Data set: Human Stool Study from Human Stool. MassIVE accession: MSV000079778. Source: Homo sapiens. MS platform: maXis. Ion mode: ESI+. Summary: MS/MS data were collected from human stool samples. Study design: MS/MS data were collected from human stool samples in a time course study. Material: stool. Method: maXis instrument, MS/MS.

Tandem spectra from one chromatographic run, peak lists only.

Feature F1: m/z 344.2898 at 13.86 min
105.031 : 6 | 133.084 : 9 | 133.104 : 8 | 147.121 : 7 | 150.072 : 7 |
159.084 : 8 | 162.101 : 8 | 189.126 : 8 | 191.179 : 8 | 195.124 : 7 |
204.138 : 8 | 204.843 : 8 | 216.135 : 7 | 230.151 : 9 | 235.151 : 8 |
242.183 : 8 | 259.201 : 7 | 272.203 : 9 | 287.227 : 7 | 295.052 : 8 |
301.136 : 12 | 310.084 : 7 | 312.898 : 6 | 324.959 : 8 | 327.030 : 7 |
328.258 : 7 | 329.259 : 22 | 344.288 : 100

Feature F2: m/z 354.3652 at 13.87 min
100.073 : 6 | 116.103 : 5 | 125.130 : 5 | 128.024 : 5 | 130.122 : 6 |
132.086 : 5 | 141.082 : 6 | 142.934 : 5 | 158.154 : 5 | 172.176 : 5 |
173.133 : 5 | 173.164 : 6 | 177.117 : 5 | 185.069 : 5 | 186.115 : 5 |
198.036 : 6 | 214.188 : 5 | 219.062 : 6 | 221.150 : 7 | 245.012 : 5 |
249.234 : 7 | 284.290 : 46 | 285.286 : 10 | 294.117 : 6 | 301.236 : 5 |
312.321 : 5 | 351.185 : 6 | 354.367 : 100

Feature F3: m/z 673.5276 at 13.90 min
121.100 : 7 | 125.093 : 7 | 145.098 : 11 | 163.139 : 10 | 175.168 : 6 |
181.155 : 6 | 187.143 : 6 | 199.144 : 8 | 209.131 : 6 | 215.170 : 9 |
227.138 : 9 | 233.184 : 6 | 241.149 : 8 | 243.168 : 11 | 245.149 : 32 |
255.167 : 8 | 265.250 : 6 | 309.252 : 45 | 310.254 : 11 | 313.210 : 6 |
337.245 : 38 | 338.244 : 19 | 355.257 : 100 | 356.259 : 29 | 357.270 : 17 |
373.265 : 17 | 637.502 : 7 | 638.507 : 6

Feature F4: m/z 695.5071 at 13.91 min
92.104 : 6 | 150.130 : 7 | 172.119 : 7 | 194.120 : 8 | 195.143 : 9 |
215.148 : 7 | 221.131 : 7 | 253.159 : 7 | 262.242 : 15 | 263.245 : 7 |
282.233 : 6 | 322.188 : 7 | 346.839 : 7 | 366.018 : 6 | 395.250 : 12 |
437.212 : 6 | 482.348 : 6 | 526.261 : 7 | 545.443 : 8 | 552.531 : 17 |
553.543 : 6 | 607.697 : 9 | 672.866 : 6 | 680.612 : 6 | 693.447 : 6 |
693.588 : 6 | 693.853 : 6 | 695.508 : 100

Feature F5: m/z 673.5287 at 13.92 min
111.076 : 8 | 123.080 : 9 | 135.114 : 9 | 145.099 : 8 | 193.120 : 10 |
199.147 : 10 | 215.176 : 13 | 227.136 : 11 | 227.183 : 11 | 243.169 : 10 |
245.148 : 27 | 246.147 : 9 | 247.166 : 11 | 247.239 : 11 | 283.259 : 10 |
309.249 : 52 | 310.255 : 32 | 311.257 : 9 | 319.240 : 14 | 327.283 : 10 |
337.243 : 36 | 338.251 : 13 | 339.259 : 10 | 355.256 : 100 | 356.259 : 48 |
357.269 : 19 | 358.278 : 11 | 619.490 : 8

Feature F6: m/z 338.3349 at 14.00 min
92.056 : 7 | 95.088 : 8 | 105.065 : 9 | 108.090 : 7 | 114.089 : 7 |
124.118 : 7 | 125.094 : 7 | 140.108 : 9 | 143.122 : 9 | 184.164 : 7 |
189.123 : 8 | 202.155 : 9 | 209.193 : 7 | 216.065 : 9 | 256.268 : 7 |
280.126 : 7 | 284.291 : 9 | 284.783 : 9 | 285.296 : 7 | 298.308 : 14 |
303.306 : 7 | 310.332 : 10 | 321.261 : 7 | 326.149 : 7 | 326.735 : 7 |
328.757 : 7 | 336.198 : 7 | 338.333 : 100

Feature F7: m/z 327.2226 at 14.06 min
93.066 : 5 | 109.057 : 6 | 112.092 : 7 | 115.966 : 6 | 116.969 : 6 |
126.967 : 6 | 128.074 : 5 | 141.034 : 5 | 158.152 : 5 | 158.185 : 6 |
166.166 : 7 | 177.131 : 8 | 188.127 : 5 | 191.014 : 5 | 192.871 : 5 |
215.885 : 8 | 217.887 : 5 | 220.873 : 6 | 227.131 : 6 | 228.881 : 5 |
238.872 : 8 | 239.106 : 6 | 242.087 : 7 | 255.143 : 5 | 256.252 : 17 |
283.125 : 5 | 325.207 : 12 | 327.223 : 100

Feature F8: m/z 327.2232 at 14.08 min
60.936 : 7 | 103.070 : 7 | 149.133 : 6 | 151.003 : 5 | 152.055 : 6 |
165.071 : 7 | 167.079 : 7 | 193.116 : 6 | 194.860 : 5 | 212.873 : 10 |
215.882 : 9 | 217.880 : 5 | 220.866 : 6 | 224.860 : 6 | 228.887 : 9 |
230.906 : 6 | 233.894 : 16 | 238.875 : 9 | 243.881 : 8 | 247.245 : 5 |
255.184 : 5 | 256.921 : 6 | 267.107 : 6 | 285.290 : 6 | 291.060 : 7 |
314.926 : 5 | 325.199 : 12 | 327.224 : 100

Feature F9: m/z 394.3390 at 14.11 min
58.889 : 1 | 133.924 : 1 | 134.095 : 12 | 135.096 : 3 | 150.050 : 1 |
151.130 : 1 | 173.087 : 1 | 189.005 : 1 | 228.018 : 1 | 240.266 : 1 |
267.299 : 1 | 277.134 : 1 | 280.130 : 1 | 282.213 : 1 | 303.181 : 1 |
322.247 : 4 | 322.306 : 1 | 323.252 : 4 | 324.257 : 2 | 332.212 : 1 |
336.267 : 1 | 344.165 : 1 | 349.223 : 1 | 379.104 : 1 | 381.030 : 1 |
385.107 : 1 | 390.227 : 1 | 394.340 : 100

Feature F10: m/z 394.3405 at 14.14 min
106.062 : 1 | 133.088 : 1 | 134.094 : 22 | 135.097 : 3 | 251.159 : 1 |
322.248 : 4 | 323.255 : 5 | 324.256 : 1 | 394.340 : 100

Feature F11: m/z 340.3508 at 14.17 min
101.080 : 10 | 102.092 : 7 | 111.080 : 13 | 121.101 : 9 | 129.072 : 9 |
135.045 : 7 | 139.115 : 8 | 139.991 : 7 | 163.153 : 7 | 164.061 : 9 |
170.119 : 7 | 170.148 : 8 | 181.065 : 8 | 198.999 : 7 | 200.199 : 13 |
247.073 : 7 | 267.169 : 7 | 271.209 : 7 | 284.280 : 12 | 299.190 : 7 |
299.279 : 8 | 300.299 : 8 | 301.126 : 8 | 305.797 : 8 | 338.242 : 8 |
338.333 : 38 | 338.390 : 9 | 340.350 : 100

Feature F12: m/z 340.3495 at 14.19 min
95.082 : 16 | 109.983 : 15 | 112.075 : 10 | 114.091 : 10 | 119.083 : 9 |
125.018 : 10 | 132.072 : 11 | 139.118 : 9 | 142.150 : 8 | 145.056 : 9 |
145.092 : 11 | 158.147 : 10 | 158.820 : 8 | 159.118 : 8 | 186.016 : 10 |
189.133 : 9 | 198.178 : 8 | 199.069 : 11 | 200.184 : 9 | 210.070 : 16 |
227.181 : 8 | 285.037 : 11 | 296.103 : 10 | 300.287 : 9 | 302.174 : 10 |
321.199 : 9 | 338.336 : 28 | 340.346 : 100
